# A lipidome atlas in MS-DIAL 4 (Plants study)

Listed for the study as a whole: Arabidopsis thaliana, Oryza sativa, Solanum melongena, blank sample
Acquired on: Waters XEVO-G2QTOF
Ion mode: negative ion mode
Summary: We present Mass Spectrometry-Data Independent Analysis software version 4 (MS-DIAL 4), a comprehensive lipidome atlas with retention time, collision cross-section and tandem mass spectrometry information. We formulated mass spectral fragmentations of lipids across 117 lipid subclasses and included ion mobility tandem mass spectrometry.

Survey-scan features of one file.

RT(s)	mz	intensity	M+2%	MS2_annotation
279	862.6211	1.3e3	-
279	955.6153	1.0e3	51
279	986.6284	8.3e2	-
280	872.6479	3.0e3	17
280	768.5584	1.6e3	19
280	505.4277	1.1e3	-
280	851.5947	9.2e2	-
280	180.8386	8.2e2	-
281	933.5046	1.4e3	43
282	818.5675	2.9e3	19
282	853.5442	1.1e3	-
283	801.5745	1.4e4	14
283	367.3593	3.9e3	-
283	791.5460	3.6e3	44
283	915.5542	2.0e3	-
285	1003.4877	1.4e3	-
286	951.5154	6.6e4	50
286	1065.4931	7.7e3	49
286	968.5095	4.3e3	34
286	990.5339	2.6e3	-
286	989.5407	2.2e3	-
286	941.4829	2.1e3	55
286	966.5385	1.4e3	-
286	965.5298	1.3e3	-
286	1020.5184	1.1e3	-
286	992.5349	1.1e3	-
286	1019.5074	1.0e3	-
286	967.5274	1.0e3	-
286	1069.4984	7.6e2	-
287	774.6035	1.0e4	12
287	800.6162	1.1e3	-
289	832.6036	1.3e3	-
289	769.5618	1.1e3	-
290	850.6198	4.0e3	56
290	912.6230	1.2e3	-
292	886.6638	5.4e4	18	C49H92NO12-
292	860.6480	2.2e4	-	C47H90NO12-
292	1000.6414	1.1e4	32
292	877.6383	8.5e3	24
292	974.6238	5.2e3	-
